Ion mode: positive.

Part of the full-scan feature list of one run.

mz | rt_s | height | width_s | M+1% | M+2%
201.971 | 42 | 1.2e2 | 2 | - | -
526.892 | 42 | 9.3e1 | 3 | - | -
270.944 | 42 | 8.5e1 | 3 | - | -
527.867 | 42 | 8.0e1 | 2 | - | -
223.982 | 43 | 5.7e2 | 4 | - | -
182.958 | 43 | 4.8e2 | 4 | - | -
640.867 | 43 | 4.0e2 | 4 | - | -
213.911 | 43 | 3.6e2 | 4 | - | -
200.968 | 43 | 3.6e2 | 4 | - | -
638.867 | 43 | 3.4e2 | 4 | - | -
639.869 | 43 | 3.3e2 | 4 | - | -
641.860 | 43 | 3.0e2 | 4 | - | -
112.004 | 43 | 3.0e2 | 5 | - | -
254.937 | 43 | 2.9e2 | 4 | 29 | 21
669.822 | 43 | 2.6e2 | 3 | - | -
671.823 | 43 | 2.6e2 | 4 | 68 | 46
382.921 | 43 | 2.5e2 | 4 | - | -
642.858 | 43 | 2.3e2 | 3 | 66 | 39
670.823 | 43 | 2.2e2 | 4 | - | -
225.984 | 43 | 1.9e2 | 4 | - | -
224.986 | 43 | 1.9e2 | 4 | - | -
384.919 | 43 | 1.8e2 | 4 | - | -
114.986 | 43 | 1.8e2 | 4 | - | -
184.957 | 43 | 1.7e2 | 4 | - | -
183.960 | 43 | 1.7e2 | 4 | - | -
268.944 | 43 | 1.6e2 | 4 | - | -
299.896 | 43 | 1.4e2 | 3 | - | -
151.034 | 43 | 1.3e2 | 5 | - | -
202.970 | 43 | 1.3e2 | 4 | - | -
414.878 | 43 | 1.2e2 | 4 | - | -
112.967 | 43 | 1.2e2 | 4 | - | -
700.775 | 43 | 1.1e2 | 2 | - | -
410.913 | 43 | 1.0e2 | 4 | - | -
524.888 | 43 | 9.7e1 | 3 | - | -
412.911 | 43 | 9.2e1 | 2 | - | -
441.865 | 43 | 7.8e1 | 3 | - | -
674.810 | 43 | 7.8e1 | 4 | - | -
111.007 | 43 | 3.1e2 | 5 | - | -
140.959 | 43 | 3.0e2 | 4 | - | -
413.878 | 43 | 2.3e2 | 4 | - | -
444.828 | 43 | 1.1e2 | 4 | - | -
555.843 | 43 | 7.8e1 | 3 | - | -
128.018 | 44 | 1.4e2 | 5 | - | -
129.035 | 44 | 1.0e2 | 4 | - | -
320.858 | 46 | 9.7e2 | 2 | - | -
526.745 | 46 | 3.2e2 | 3 | - | -
542.719 | 47 | 5.8e2 | 3 | - | -
458.760 | 47 | 5.1e2 | 3 | - | -
274.870 | 47 | 3.4e2 | 3 | - | -
544.716 | 47 | 3.1e2 | 3 | - | -
442.787 | 47 | 2.7e2 | 3 | - | -
460.759 | 47 | 2.4e2 | 3 | - | -
358.827 | 47 | 9.2e1 | 3 | - | -
546.715 | 47 | 8.8e1 | 2 | - | -
380.760 | 47 | 3.9e2 | 2 | - | -
632.633 | 47 | 3.0e2 | 2 | - | -
716.597 | 47 | 2.4e2 | 2 | - | -
616.660 | 47 | 1.7e2 | 2 | - | -
718.596 | 47 | 1.7e2 | 2 | - | -
290.839 | 48 | 2.9e3 | 3 | - | -
206.876 | 48 | 1.7e3 | 3 | - | -
122.920 | 48 | 1.1e3 | 4 | - | -
292.841 | 48 | 9.5e2 | 3 | - | -
208.881 | 48 | 5.0e2 | 3 | - | -
124.922 | 48 | 2.2e2 | 3 | - | -
294.840 | 48 | 1.3e2 | 3 | - | -
790.541 | 48 | 9.5e1 | 2 | - | -
958.467 | 48 | 8.8e1 | 3 | - | -
1042.424 | 48 | 8.0e1 | 2 | - | -
112.895 | 49 | 6.1e2 | 2 | - | -
204.867 | 49 | 2.5e2 | 3 | - | -
185.030 | 50 | 5.2e2 | 2 | - | -
175.116 | 50 | 2.2e2 | 2 | - | -
171.016 | 50 | 1.6e2 | 2 | - | -
296.062 | 50 | 1.1e2 | 2 | - | -
105.110 | 50 | 1.1e2 | 3 | - | -
305.131 | 50 | 8.4e1 | 4 | - | -
186.015 | 51 | 2.1e2 | 2 | - | -
174.891 | 51 | 1.6e2 | 4 | - | -
258.105 | 51 | 1.3e2 | 3 | - | -
148.054 | 51 | 5.6e2 | 3 | - | -
130.045 | 51 | 4.6e2 | 4 | - | -
102.053 | 51 | 1.3e2 | 3 | - | -
219.022 | 52 | 2.4e2 | 4 | - | -
104.069 | 52 | 1.9e2 | 2 | - | -
252.970 | 52 | 8.1e1 | 3 | - | -
147.073 | 52 | 2.2e2 | 4 | - | -
215.015 | 52 | 2.1e2 | 4 | - | -
455.104 | 53 | 1.2e3 | 3 | - | -
456.113 | 53 | 2.3e2 | 3 | - | -
457.105 | 53 | 1.6e2 | 3 | - | -
138.050 | 54 | 4.2e2 | 3 | - | -
293.056 | 54 | 9.6e2 | 2 | - | -
116.065 | 55 | 4.5e2 | 3 | - | -
1065.291 | 55 | 1.8e2 | 3 | - | -
489.181 | 55 | 1.4e2 | 4 | - | -
123.054 | 55 | 1.0e2 | 3 | - | -
348.060 | 56 | 1.0e3 | 2 | 15 | -
543.117 | 56 | 7.6e2 | 4 | 22 | -
325.105 | 56 | 4.1e2 | 2 | - | -
276.114 | 56 | 3.4e2 | 3 | - | -
127.037 | 56 | 2.3e2 | 3 | - | -
343.118 | 56 | 2.1e2 | 2 | - | -
484.105 | 56 | 1.6e2 | 3 | - | -
145.048 | 56 | 1.4e2 | 3 | - | -
514.115 | 56 | 1.1e2 | 3 | 33 | -
503.200 | 56 | 1.1e2 | 2 | - | -
163.059 | 56 | 8.5e1 | 3 | - | -
1032.278 | 56 | 7.6e1 | 3 | - | -
381.054 | 56 | 3.6e3 | 4 | - | -
382.072 | 56 | 9.2e2 | 4 | - | -
383.072 | 56 | 7.0e2 | 5 | 16 | -
723.179 | 56 | 5.1e2 | 3 | 26 | 14
365.096 | 56 | 5.1e2 | 4 | 21 | -
643.151 | 56 | 9.1e1 | 5 | - | -
136.060 | 56 | 8.5e1 | 2 | - | -
738.126 | 56 | 7.9e1 | 3 | 71 | -
247.041 | 56 | 7.6e1 | 9 | - | -
460.194 | 57 | 2.5e2 | 3 | 20 | -
613.142 | 57 | 1.2e2 | 4 | - | -
263.011 | 58 | 4.9e2 | 10 | - | -
859.096 | 58 | 9.1e1 | 9 | - | -
277.027 | 58 | 1.8e2 | 6 | - | -
516.993 | 58 | 1.7e2 | 5 | 18 | 23
229.151 | 58 | 8.9e1 | 4 | - | -
118.083 | 59 | 2.3e2 | 4 | - | -
152.053 | 79 | 8.9e1 | 3 | - | -
348.058 | 80 | 1.1e3 | 2 | - | -
118.084 | 80 | 2.2e2 | 3 | - | -
349.069 | 80 | 1.8e2 | 3 | - | -
146.090 | 80 | 1.1e2 | 3 | - | -
484.107 | 80 | 2.0e2 | 3 | - | -
277.029 | 80 | 1.1e2 | 10 | - | -
185.005 | 82 | 1.0e2 | 7 | - | -
150.056 | 86 | 1.6e2 | 7 | - | -
133.030 | 86 | 1.0e2 | 6 | - | -
165.053 | 88 | 8.5e1 | 6 | - | -
169.010 | 90 | 1.9e2 | 3 | - | -
393.974 | 91 | 1.9e2 | 5 | 22 | -
139.000 | 91 | 1.7e2 | 6 | 12 | -
437.963 | 91 | 1.7e2 | 4 | - | -
438.972 | 91 | 1.6e2 | 3 | - | -
393.970 | 92 | 1.8e2 | 3 | 22 | -
129.016 | 92 | 1.8e2 | 4 | - | -
437.970 | 92 | 1.4e2 | 5 | - | -
230.985 | 92 | 8.0e1 | 4 | - | -
337.083 | 92 | 1.9e2 | 4 | 31 | -
229.150 | 93 | 7.8e1 | 6 | 14 | -
123.041 | 108 | 3.7e2 | 12 | - | -
166.056 | 108 | 7.5e1 | 12 | - | -
165.049 | 109 | 4.9e2 | 11 | - | -
322.078 | 109 | 4.1e2 | 3 | 36 | -
643.155 | 109 | 3.5e2 | 3 | - | -
514.115 | 109 | 1.1e2 | 4 | - | -
330.049 | 109 | 1.0e2 | 3 | - | -
332.128 | 111 | 2.4e2 | 4 | - | -
113.033 | 111 | 1.1e2 | 4 | - | -
229.150 | 111 | 1.1e2 | 5 | 14 | -
182.072 | 113 | 6.4e2 | 3 | - | -
613.142 | 113 | 5.0e2 | 3 | 23 | -
136.072 | 114 | 2.6e2 | 5 | 13 | -
183.081 | 114 | 1.4e2 | 4 | - | -
346.050 | 114 | 1.3e2 | 3 | - | -
308.077 | 114 | 1.2e2 | 5 | - | -
147.041 | 114 | 1.0e2 | 5 | - | -
355.068 | 114 | 8.1e1 | 4 | - | -
307.072 | 114 | 3.8e2 | 4 | 37 | -
101.021 | 114 | 1.4e2 | 5 | - | -
132.095 | 118 | 5.1e2 | 3 | - | -
348.062 | 118 | 3.4e2 | 3 | - | -
136.058 | 119 | 4.6e2 | 4 | 8 | -
269.105 | 119 | 4.5e2 | 4 | - | -
241.152 | 120 | 7.5e1 | 4 | - | -
133.104 | 123 | 8.7e1 | 4 | - | -
152.055 | 123 | 1.6e2 | 4 | - | -
284.092 | 123 | 9.3e1 | 4 | - | -
346.105 | 127 | 1.4e2 | 4 | 20 | -
261.139 | 132 | 1.1e2 | 4 | 13 | -
158.960 | 133 | 7.7e1 | 18 | - | -
203.137 | 136 | 8.5e1 | 3 | - | -
217.151 | 144 | 1.0e2 | 3 | 11 | -
167.088 | 153 | 2.2e2 | 3 | 8 | -
121.083 | 153 | 1.9e2 | 3 | - | -
131.048 | 153 | 1.1e2 | 3 | 18 | -
149.059 | 154 | 7.5e1 | 3 | - | -
384.109 | 159 | 1.5e2 | 3 | - | -
203.138 | 159 | 7.8e1 | 5 | - | -
369.992 | 160 | 8.1e1 | 2 | - | -
281.146 | 161 | 1.4e2 | 3 | - | -
220.111 | 163 | 4.7e2 | 2 | - | -
219.132 | 164 | 2.8e2 | 4 | - | -
404.145 | 167 | 9.4e1 | 3 | - | -
219.048 | 167 | 1.3e2 | 3 | - | -
219.048 | 171 | 1.6e2 | 4 | - | -
233.147 | 171 | 1.6e2 | 5 | - | -
203.139 | 172 | 1.3e2 | 3 | - | -
235.141 | 175 | 9.9e1 | 3 | - | -
158.960 | 175 | 7.8e1 | 24 | - | -
474.162 | 176 | 7.6e2 | 3 | 25 | -
243.130 | 176 | 9.3e1 | 3 | - | -
